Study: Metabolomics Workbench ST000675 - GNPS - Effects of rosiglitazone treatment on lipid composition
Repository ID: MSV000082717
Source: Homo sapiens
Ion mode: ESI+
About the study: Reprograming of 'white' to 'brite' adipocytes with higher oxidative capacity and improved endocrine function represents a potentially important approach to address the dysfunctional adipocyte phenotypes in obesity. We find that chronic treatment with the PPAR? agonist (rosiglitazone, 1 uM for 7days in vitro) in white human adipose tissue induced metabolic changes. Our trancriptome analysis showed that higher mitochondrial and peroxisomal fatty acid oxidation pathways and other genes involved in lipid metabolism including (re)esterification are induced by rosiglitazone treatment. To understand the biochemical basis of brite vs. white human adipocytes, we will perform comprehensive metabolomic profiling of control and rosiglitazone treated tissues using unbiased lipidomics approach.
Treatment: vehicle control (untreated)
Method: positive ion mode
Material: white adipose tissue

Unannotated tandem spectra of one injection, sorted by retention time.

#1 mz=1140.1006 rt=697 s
dominant (30-100%): m/z 1123.0768 866.8297 840.8180 842.8370 868.8477 782.7373 1140.0885
intermediate (10-30%): m/z 894.8630 754.7054
minor (0-10%): m/z 586.6004

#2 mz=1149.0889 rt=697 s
dominant (30-100%): m/z 868.8488 866.8328 892.8479 894.8658
intermediate (10-30%): m/z 808.7559 780.7203 612.6053
minor (0-10%): m/z 262.2546 586.5967 864.8075

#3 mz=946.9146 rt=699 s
dominant (30-100%): m/z 647.6347 946.9064 673.6500
intermediate (10-30%): m/z 675.6667 649.6496 929.8898
minor (0-10%): m/z 603.5361 577.5197 88.1140 575.5024

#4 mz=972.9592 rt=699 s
dominant (30-100%): m/z 673.6511
intermediate (10-30%): m/z 675.6652 955.9068 603.5357 699.6660
minor (0-10%): m/z 701.6810 671.6365 88.1139 601.5204

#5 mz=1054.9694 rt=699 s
dominant (30-100%): m/z 1054.9742
intermediate (10-30%): m/z 757.7053 755.6903
minor (0-10%): m/z 1037.9464 601.5202 599.4983 683.5995 643.5555 701.6497 781.7125

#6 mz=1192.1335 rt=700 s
dominant (30-100%): m/z 894.8669 892.8469 1175.1022
intermediate (10-30%): m/z 806.7355 612.6106
minor (0-10%): m/z 896.8806 890.8357 262.2526 614.6200 808.7454

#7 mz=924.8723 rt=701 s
dominant (30-100%): m/z 907.7770 651.6060 625.5154 603.5368 625.5941 627.5325 577.5173 369.3520 601.5156 651.5381

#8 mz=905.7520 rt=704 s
dominant (30-100%): m/z 606.5528 604.5385 605.5483 603.5327
intermediate (10-30%): m/z 632.5669
minor (0-10%): m/z 578.5257 905.7432 577.5180 631.5661 608.5627

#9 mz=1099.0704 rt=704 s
dominant (30-100%): m/z 1099.0637 842.8298
intermediate (10-30%): m/z 816.8139
minor (0-10%): m/z 870.8670 814.7999 860.8337 844.8403 844.8662 758.7394 264.2691

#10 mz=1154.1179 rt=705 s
dominant (30-100%): m/z 1154.1085 880.8480 1137.0905 856.8474 854.8363 871.8598
intermediate (10-30%): m/z 870.8565 782.7367 869.8550 882.8560

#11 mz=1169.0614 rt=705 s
dominant (30-100%): m/z 1152.1089 1169.0734 869.8503 603.5350
intermediate (10-30%): m/z 895.8672 868.8506 867.8361 601.5142 871.8608
minor (0-10%): m/z 894.8533

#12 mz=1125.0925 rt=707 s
dominant (30-100%): m/z 1125.0862 868.8491 842.8317
intermediate (10-30%): m/z 870.8625 840.8110 844.8466
minor (0-10%): m/z 784.7527 896.8792 586.5912 756.7223

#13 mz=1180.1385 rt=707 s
dominant (30-100%): m/z 880.8481 1163.1007 882.8649 897.8731 896.8653 808.7486
intermediate (10-30%): m/z 895.8618 894.8615 264.2720 899.8825

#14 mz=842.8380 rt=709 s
dominant (30-100%): m/z 842.8311
intermediate (10-30%): m/z 586.5924 264.2691
minor (0-10%): m/z 545.4568 547.4716 825.6935 597.4891 614.6254 236.2375 599.5013

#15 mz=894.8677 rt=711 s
dominant (30-100%): m/z 894.8628
intermediate (10-30%): m/z 612.6088 262.2533
minor (0-10%): m/z 264.2693 614.6249 597.4891 599.5033 877.7306 392.3896 88.1133

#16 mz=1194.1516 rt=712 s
dominant (30-100%): m/z 894.8615 1177.1182 896.8781
intermediate (10-30%): m/z 892.8458
minor (0-10%): m/z 808.7520 612.6085 614.6238 262.2538 264.2683

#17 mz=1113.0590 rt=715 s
dominant (30-100%): m/z 1113.0697 856.8514
minor (0-10%): m/z 830.8315 858.8597 828.8041 828.8276 884.8667 600.6088 88.1140 264.2662

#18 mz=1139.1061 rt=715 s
dominant (30-100%): m/z 1139.0930 856.8472 882.8585
intermediate (10-30%): m/z 854.8351 884.8758
minor (0-10%): m/z 600.6080 858.8656 784.7510 264.2698 870.8702

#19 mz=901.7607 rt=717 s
dominant (30-100%): m/z 602.5225 604.5377 601.5197
intermediate (10-30%): m/z 603.5340 884.7759
minor (0-10%): m/z 600.5080 628.5374 866.7617 599.5025

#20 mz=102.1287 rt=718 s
dominant (30-100%): m/z 102.1290 60.0485
intermediate (10-30%): m/z 58.0693 74.0992 60.0850
minor (0-10%): m/z 72.0829 59.8996

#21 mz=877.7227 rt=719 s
dominant (30-100%): m/z 578.5237 604.5389 577.5213 603.5345
minor (0-10%): m/z 576.5080 877.7110 580.5366 860.7782 575.5009 579.5310

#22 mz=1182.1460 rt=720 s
dominant (30-100%): m/z 882.8621 1165.1191 880.8439
intermediate (10-30%): m/z 884.8811 1182.1456 810.7717
minor (0-10%): m/z 908.8766 899.8975 600.6095 898.8817

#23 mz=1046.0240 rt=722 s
dominant (30-100%): m/z 746.7100 745.7076 718.6780
intermediate (10-30%): m/z 632.5688 604.5381 660.5988 603.5350 631.5645 717.6732 690.6466

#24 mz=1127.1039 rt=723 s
dominant (30-100%): m/z 1127.1011 870.8639
intermediate (10-30%): m/z 844.8484 842.8328
minor (0-10%): m/z 786.7719 872.8778 898.8983 606.6204 758.7374 888.8735

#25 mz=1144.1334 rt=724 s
dominant (30-100%): m/z 1127.0903 870.8687
intermediate (10-30%): m/z 844.8463 842.8360 1144.1180
minor (0-10%): m/z 888.8582 758.7443 860.8592 898.8760 786.7698

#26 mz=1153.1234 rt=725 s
dominant (30-100%): m/z 1153.1172 870.8634 896.8785
intermediate (10-30%): m/z 868.8471
minor (0-10%): m/z 872.8784 898.8940 614.6213 784.7516 264.2693 888.8729

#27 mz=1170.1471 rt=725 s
dominant (30-100%): m/z 1153.1180 870.8619 896.8752 868.8464
intermediate (10-30%): m/z 1170.1395
minor (0-10%): m/z 784.7520 614.6228 898.8962 872.8768 264.2691

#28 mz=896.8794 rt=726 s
dominant (30-100%): m/z 896.8748 599.5058 879.7437
intermediate (10-30%): m/z 597.4877 601.5182 614.6237 264.2697 575.5068
minor (0-10%): m/z 623.5017 861.7237

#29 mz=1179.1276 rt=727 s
dominant (30-100%): m/z 896.8801 1179.1343 894.8658
intermediate (10-30%): m/z 898.8958
minor (0-10%): m/z 810.7693 614.6251 264.2708 612.6136 262.2538 914.8920

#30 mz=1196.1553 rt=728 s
dominant (30-100%): m/z 896.8813 1179.1379 894.8672
intermediate (10-30%): m/z 1196.1661 898.8934
minor (0-10%): m/z 810.7719 614.6260 612.6053 264.2700
